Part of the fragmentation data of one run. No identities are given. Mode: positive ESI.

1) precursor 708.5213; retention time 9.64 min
{"peaks": [[270.9651, 10], [293.1512, 11], [327.0530, 13], [363.1825, 21], [384.1369, 12], [439.1991, 37], [493.1180, 14], [495.2560, 43], [496.2774, 32], [551.3391, 72], [552.3344, 32], [553.3790, 12], [588.2657, 12], [607.3838, 47], [607.4088, 48], [607.4648, 9], [608.3895, 23], [609.4402, 12], [639.4892, 10], [652.5604, 14], [663.4512, 68], [664.0063, 10], [664.4520, 65], [664.5087, 23], [665.4684, 18], [687.4796, 12], [688.4714, 11], [708.5142, 100]]}

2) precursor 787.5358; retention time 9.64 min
{"peaks": [[83.9896, 4], [98.9161, 5], [118.9759, 4], [122.1046, 4], [123.0930, 5], [124.0886, 100], [125.0868, 45], [126.0721, 3], [126.0893, 5], [127.0885, 4], [191.1036, 4], [255.1407, 3], [283.1188, 3], [298.7945, 5], [307.1191, 3], [351.1761, 4], [393.8907, 3], [396.7395, 4], [400.2057, 4], [496.2817, 7], [551.3403, 6], [607.3835, 4], [627.8797, 4], [663.4458, 15], [663.4901, 5], [664.4731, 9], [721.5630, 7], [784.5637, 9]]}

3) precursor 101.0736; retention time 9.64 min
{"peaks": [[100.7833, 10], [101.0746, 100], [101.2103, 5]]}

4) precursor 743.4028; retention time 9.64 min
{"peaks": [[80.9547, 25], [170.0617, 13], [196.8573, 9], [249.8622, 16], [369.3361, 11], [370.3560, 8], [371.1888, 12], [373.2012, 10], [377.2322, 11], [381.2672, 9], [409.0985, 9], [442.7342, 6], [525.3440, 14], [576.0437, 8], [576.4651, 7], [578.9922, 9], [590.4691, 15], [595.3234, 11], [611.5697, 11], [663.4394, 9], [673.6262, 11], [682.3546, 6], [685.3542, 9], [685.4377, 100], [686.4486, 29], [740.4304, 7], [740.5178, 13], [740.6806, 16]]}

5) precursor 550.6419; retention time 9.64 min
{"peaks": [[98.0289, 83], [142.9345, 67], [173.9868, 60], [175.0341, 100], [200.8711, 59], [208.9130, 97], [213.9044, 38], [216.0001, 81], [216.0881, 67], [218.1486, 60], [253.9339, 73], [270.1626, 87], [273.9637, 66], [296.0932, 24], [298.3462, 53], [298.7875, 50], [323.1440, 48], [340.9889, 48], [381.1661, 71], [402.9975, 43], [408.9922, 68], [418.9913, 58], [433.2245, 56], [473.3662, 35], [514.3766, 76], [527.0019, 39], [529.4968, 48], [534.4479, 57]]}

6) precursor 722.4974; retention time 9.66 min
{"peaks": [[117.9630, 30], [151.0156, 45], [177.1598, 31], [190.1697, 40], [197.0783, 41], [264.8459, 33], [305.1844, 34], [307.1117, 28], [335.2095, 34], [353.1896, 26], [357.2061, 47], [372.3646, 30], [387.2404, 31], [412.9385, 31], [432.1596, 26], [439.2162, 33], [445.0370, 28], [508.2917, 28], [551.3181, 57], [552.3449, 41], [565.4441, 28], [573.0182, 28], [652.5412, 25], [663.4581, 100], [669.5672, 32], [685.4423, 71], [719.5754, 35], [720.5815, 24]]}

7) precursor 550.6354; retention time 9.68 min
{"peaks": [[167.9393, 7], [197.0618, 4], [215.9992, 7], [221.0893, 3], [244.8596, 5], [264.0019, 4], [291.2324, 5], [293.2119, 3], [298.3659, 5], [299.3370, 5], [323.1545, 3], [327.1522, 3], [335.2212, 2], [351.2219, 4], [378.0107, 6], [382.2784, 6], [382.9006, 2], [384.1669, 3], [471.3737, 1], [475.8306, 4], [509.1220, 2], [547.3992, 3], [548.4529, 5], [549.0674, 3], [550.6328, 100]]}

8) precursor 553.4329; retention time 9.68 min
{"peaks": [[80.9515, 13], [172.0055, 13], [197.0743, 6], [204.0645, 10], [226.9442, 13], [281.0508, 8], [285.0152, 4], [298.3441, 12], [300.8326, 9], [311.1462, 8], [313.3431, 12], [315.2165, 9], [337.9029, 6], [345.1749, 7], [371.2203, 8], [404.9556, 5], [409.2217, 7], [513.0305, 7], [550.5622, 8], [550.6263, 100], [551.2947, 8], [551.3465, 5], [551.6384, 35], [551.7001, 7]]}

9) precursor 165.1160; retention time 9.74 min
{"peaks": [[120.0766, 9], [124.0887, 18], [148.0851, 32], [165.1163, 100]]}

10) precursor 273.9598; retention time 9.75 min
{"peaks": [[175.0001, 58], [216.0004, 100], [230.8533, 18], [233.9684, 12], [237.2596, 13], [242.2410, 18]]}

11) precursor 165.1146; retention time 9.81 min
{"peaks": [[80.9493, 14], [124.0868, 43], [147.0882, 19], [165.1107, 100]]}

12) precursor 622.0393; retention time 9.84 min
{"peaks": [[80.9458, 30], [195.9733, 61], [196.8720, 60], [217.9555, 63], [225.9339, 55], [245.9143, 33], [266.9842, 36], [285.9546, 100], [291.9327, 46], [320.1399, 52], [331.9606, 46], [335.1376, 46], [339.1527, 39], [350.9645, 31], [353.9598, 58], [354.9348, 37], [393.9695, 41], [400.1040, 50], [401.8402, 52], [412.0025, 51], [413.9766, 53], [427.2382, 60], [454.0503, 39], [496.9467, 35], [540.0020, 96], [540.0466, 29], [541.0032, 32], [559.5200, 28]]}

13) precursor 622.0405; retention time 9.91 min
{"peaks": [[195.9728, 4], [205.1132, 5], [229.9290, 4], [244.8409, 5], [245.9390, 3], [246.9200, 4], [250.9045, 4], [252.9247, 4], [254.8797, 5], [265.9192, 3], [284.8058, 4], [284.8404, 4], [288.9295, 4], [288.9573, 4], [299.9672, 4], [317.1448, 4], [366.9801, 4], [393.9626, 6], [424.9087, 4], [455.0398, 4], [455.9840, 13], [475.9755, 3], [492.9762, 3], [495.9800, 3], [499.3799, 3], [559.5261, 4], [602.4810, 4], [622.0370, 100]]}

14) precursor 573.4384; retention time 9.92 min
{"peaks": [[123.0492, 13], [176.0655, 4], [179.1838, 15], [186.9612, 13], [195.9659, 17], [204.0645, 12], [205.0809, 46], [206.0855, 16], [216.1878, 9], [217.1895, 23], [235.0750, 19], [236.0682, 11], [248.8519, 10], [302.8052, 11], [330.8881, 2], [336.7196, 3], [340.7801, 9], [384.9937, 14], [412.7581, 12], [414.8278, 7], [460.0389, 11], [526.8555, 11], [568.5811, 5], [570.6094, 13], [571.5564, 13], [573.4341, 100]]}

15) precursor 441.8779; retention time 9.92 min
{"peaks": [[104.0088, 5], [111.1171, 7], [127.1053, 20], [173.9884, 27], [180.9324, 8], [184.8936, 17], [191.0408, 7], [192.0260, 17], [215.9977, 100], [231.0641, 30], [231.9454, 29], [237.9814, 48], [244.0150, 25], [255.9965, 28], [273.9627, 21], [277.1358, 24], [291.1389, 22], [311.8789, 11], [311.9580, 22], [361.0561, 14], [395.8470, 17], [400.9738, 14], [440.2277, 17]]}

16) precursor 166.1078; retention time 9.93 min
{"peaks": [[125.0781, 9], [149.0892, 14], [166.1109, 100]]}

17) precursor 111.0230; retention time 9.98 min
{"peaks": [[79.0042, 43], [87.0037, 32], [88.0100, 38], [97.0103, 43], [98.0157, 11], [100.0167, 100], [100.0503, 7], [106.0207, 33], [109.0189, 29], [111.0197, 94]]}

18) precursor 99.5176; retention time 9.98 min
{"peaks": [[78.0022, 12], [78.9992, 20], [80.0388, 29], [87.0088, 47], [88.0074, 100], [88.0258, 37], [97.0101, 54], [98.0081, 51]]}

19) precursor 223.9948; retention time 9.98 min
{"peaks": [[114.9580, 50], [115.9664, 34], [116.9736, 28], [126.9612, 23], [132.9669, 72], [140.9983, 34], [143.9549, 36], [147.9498, 52], [148.9626, 36], [159.9444, 34], [161.9679, 71], [163.9669, 28], [179.9819, 77], [181.9801, 15], [182.9632, 53], [184.9891, 100], [200.9766, 57], [201.9738, 48]]}

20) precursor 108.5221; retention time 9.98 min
{"peaks": [[80.0002, 18], [89.0019, 17], [90.9492, 15], [97.9520, 9], [98.0146, 100], [100.0153, 17], [101.0089, 20], [103.0020, 17], [103.9572, 21]]}

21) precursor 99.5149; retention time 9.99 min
{"peaks": [[79.0217, 26], [88.0064, 21], [88.0247, 100], [89.0063, 17], [97.0059, 14], [97.0337, 15]]}

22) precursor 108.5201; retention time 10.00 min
{"peaks": [[88.0048, 19], [90.5059, 24], [90.5634, 15], [98.0168, 69], [98.5155, 27], [99.5150, 100], [108.5201, 58]]}

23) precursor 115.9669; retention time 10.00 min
{"peaks": [[96.9456, 21], [115.9673, 100]]}

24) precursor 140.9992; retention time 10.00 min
{"peaks": [[114.9711, 18], [116.9795, 96], [117.9542, 100], [126.9738, 72], [128.9635, 82], [132.9504, 60], [136.9558, 61]]}

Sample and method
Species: Homo sapiens
Acquired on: maXis
Study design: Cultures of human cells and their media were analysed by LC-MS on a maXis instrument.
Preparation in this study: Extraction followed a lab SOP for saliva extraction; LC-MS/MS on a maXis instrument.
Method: maXis
Material: cell culture
Project: Human cell cultures
Accession: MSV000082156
